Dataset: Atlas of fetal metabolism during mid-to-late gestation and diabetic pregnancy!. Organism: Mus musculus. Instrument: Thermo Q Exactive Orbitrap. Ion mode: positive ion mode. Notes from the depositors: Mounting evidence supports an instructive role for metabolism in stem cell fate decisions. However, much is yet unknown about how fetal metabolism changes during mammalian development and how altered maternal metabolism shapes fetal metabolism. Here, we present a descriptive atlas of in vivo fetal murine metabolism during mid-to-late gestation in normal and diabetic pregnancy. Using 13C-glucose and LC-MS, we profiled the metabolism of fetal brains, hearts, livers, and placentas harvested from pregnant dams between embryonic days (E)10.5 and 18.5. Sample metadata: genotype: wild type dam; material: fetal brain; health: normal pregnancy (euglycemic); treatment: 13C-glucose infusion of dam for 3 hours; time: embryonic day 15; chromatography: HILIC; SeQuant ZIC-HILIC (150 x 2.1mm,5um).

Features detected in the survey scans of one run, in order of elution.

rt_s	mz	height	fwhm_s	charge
587	375.1138	1.8e5	20	1
587	225.0156	1.7e5	20	1
587	243.0261	1.7e5	23	1
587	283.0184	1.4e5	23	1
587	621.1927	1.3e5	50	-
587	710.2202	1.2e5	53	-
587	284.0831	1.2e5	20	-
587	281.0731	1.1e5	20	-
587	212.1307	1.1e5	63	-
587	273.1474	8.8e4	30	-
587	267.0565	6.1e4	20	-
587	264.0468	5.8e4	20	-
587	282.0765	4.9e4	20	-
587	828.4230	4.5e4	53	-
587	231.0358	3.8e4	17	-
587	744.0812	3.7e4	23	-
587	228.0257	3.1e4	17	-
587	521.0659	3.0e4	13	-
587	503.1029	2.8e4	17	-
587	207.0053	2.8e4	20	-
587	621.9449	2.8e4	40	-
587	249.0462	2.7e4	13	-
587	246.0361	2.6e4	17	-
587	127.0390	2.6e4	20	-
587	283.0801	2.5e4	20	-
587	790.0095	2.2e4	16	-
587	993.7051	1.9e4	63	-
587	289.0384	1.9e4	23	-
587	472.1239	1.8e4	16	-
587	828.7573	1.8e4	53	-
587	266.0530	1.5e4	13	-
587	993.3036	1.4e4	50	-
587	214.9707	1.1e4	69	-
590	621.4433	1.8e5	50	-
590	709.7907	1.2e5	56	-
590	710.3637	8.1e4	50	-
590	277.1025	7.5e4	16	-
590	621.8190	6.0e4	36	-
590	827.9217	4.0e4	50	3
590	262.1386	3.4e4	20	-
590	462.1933	3.2e4	20	-
590	286.0283	2.9e4	20	-
590	145.0970	2.7e4	40	-
590	300.1914	2.3e4	26	-
590	227.2115	1.3e4	355	-
594	710.0770	2.0e5	50	1
594	626.2141	1.2e5	17	-
594	287.0869	1.2e5	17	-
594	488.1631	1.1e5	17	-
594	276.1550	1.0e5	20	1
594	516.1849	9.7e4	17	1
594	612.1802	9.3e4	17	1
594	304.1609	8.7e4	17	1
594	709.6473	8.1e4	43	1
594	828.0885	7.4e4	40	-
594	621.0673	6.5e4	47	1
594	322.1237	6.4e4	17	-
594	290.1452	6.4e4	23	-
594	812.0926	5.8e4	17	-
594	424.1552	5.8e4	20	-
594	710.5066	5.0e4	50	-
594	117.1024	4.8e4	27	-
594	565.1270	4.6e4	13	-
594	158.0443	4.1e4	20	-
594	587.1088	3.5e4	17	-
594	206.1520	3.5e4	20	-
594	834.0661	3.2e4	13	-
594	76.2736	2.2e4	13	-
594	269.0763	2.1e4	13	-
594	378.1498	1.2e4	13	-
594	425.0440	1.2e4	33	-
594	286.2010	9.5e3	57	-
597	475.2026	2.1e5	20	1
597	336.1394	1.6e5	20	1
597	380.1293	8.1e4	20	1
597	647.1436	7.8e4	17	1
597	305.1573	7.4e4	20	-
597	547.1637	6.8e4	17	-
597	446.1162	4.8e4	20	-
597	284.1962	2.9e4	60	-
597	394.1448	2.9e4	20	-
597	828.5897	2.4e4	53	-
597	384.0704	1.7e4	14	-
597	569.1449	1.4e4	17	-
597	454.1600	1.4e4	20	-
597	128.0706	1.3e4	76	-
600	147.1127	2.0e5	27	1
600	538.1669	1.5e5	27	1
600	621.5684	1.3e5	53	-
600	621.6941	8.5e4	47	-
600	265.0556	7.0e4	33	-
600	204.1473	3.6e4	24	-
600	187.0001	3.4e4	24	-
600	349.0613	3.2e4	20	-
600	447.0382	2.3e4	17	-
600	645.1295	1.6e4	13	-
600	993.9055	1.5e4	53	-
600	95.0608	9.5e3	106	-
600	278.2110	9.4e3	164	-
600	330.2017	9.3e3	47	-
604	290.0978	1.3e5	20	1
604	192.0501	1.0e5	17	-
604	291.0819	7.3e4	17	-
604	426.0066	3.1e4	17	-
604	218.9839	3.1e4	40	-
604	395.0860	1.9e4	14	-
604	554.1408	1.6e4	20	-
604	332.0530	1.4e4	130	-
604	206.0551	1.3e4	50	-
607	257.1529	7.9e4	50	-
607	330.0723	4.9e4	41	-
607	203.1832	2.9e4	34	-
607	313.0636	2.4e4	14	-
607	340.0801	2.2e4	14	-
607	203.0724	2.1e4	24	-
607	240.9249	1.2e4	34	-
607	204.1228	1.2e4	395	-
607	134.0811	9.2e3	134	-
607	158.9219	9.1e3	20	-
607	201.9726	8.6e3	20	-
611	238.0376	1.2e5	17	-
611	746.0970	6.4e4	20	1
611	301.1519	5.4e4	23	-
611	537.0976	2.8e4	17	2
611	307.9463	1.7e4	44	-
611	179.0483	1.3e4	27	-
611	171.0532	1.2e4	72	-
611	213.0156	1.1e4	54	-
611	284.0525	1.1e4	17	-
611	118.0518	1.0e4	119	-
611	189.1344	9.7e3	20	-
611	154.0861	8.0e3	117	-
614	309.1650	1.5e5	20	1
614	308.0821	1.4e5	17	2
614	100.1125	1.1e5	34	-
614	355.0182	6.9e4	17	-
614	651.1086	6.2e4	17	1
614	399.1440	5.0e4	27	1
614	669.0782	4.7e4	17	1
614	205.1544	4.7e4	24	-
614	146.1651	3.3e4	20	-
614	372.0448	2.7e4	17	-
614	320.1084	2.7e4	20	-
614	824.2455	2.6e4	17	-
614	70.5707	2.4e4	17	-
614	827.7535	1.7e4	60	-
614	754.1773	1.6e4	17	-
614	755.0925	1.3e4	20	-
614	308.5881	1.3e4	14	-
614	133.0608	1.3e4	71	-
614	520.1818	1.1e4	17	-
614	311.0897	1.1e4	47	-
614	439.2103	1.1e4	13	-
614	415.2105	1.0e4	141	-
614	353.1137	1.0e4	30	-
614	202.1071	8.9e3	117	-
614	274.1759	8.9e3	13	-
614	151.0865	7.7e3	114	-
617	250.0506	1.1e5	20	1
617	590.0884	1.0e5	20	1
617	194.1174	9.7e4	433	-
617	188.1155	8.1e4	14	-
617	277.1025	7.7e4	17	-
617	375.2230	4.5e4	14	-
617	382.1997	4.5e4	24	-
617	657.1232	4.3e4	17	-
617	212.1172	3.0e4	24	-
617	749.0793	2.3e4	20	-
617	171.0883	1.3e4	64	-
617	104.0592	1.2e4	58	-
617	84.0441	1.2e4	17	-
617	206.1023	1.1e4	65	-
617	104.0743	1.1e4	65	-
617	83.0609	1.0e4	27	-
617	218.1497	1.0e4	27	-
617	304.2476	9.4e3	406	-
621	612.1263	2.4e4	17	-
621	316.1613	2.3e4	34	-
621	306.0929	1.2e4	20	-
621	212.1486	1.2e4	75	-
621	104.0825	1.2e4	68	-
621	308.0282	1.1e4	34	-
621	467.9960	8.7e3	17	-
621	225.1228	7.8e3	110	-
621	188.0917	7.6e3	111	-
624	711.1253	1.8e5	13	1
624	212.1278	1.4e5	68	1
624	212.1771	1.3e5	51	-
624	212.0589	1.0e5	51	-
624	733.1069	7.8e4	20	1
624	112.0872	7.1e4	79	-
624	249.0714	6.1e4	17	-
624	245.0764	4.6e4	17	-
624	285.0689	2.9e4	13	-
624	342.2014	2.5e4	113	-
624	103.0870	2.3e4	30	-
624	831.0749	2.0e4	17	-
624	387.1393	1.5e4	20	-
624	308.1485	1.5e4	54	-
624	423.1823	1.3e4	40	-
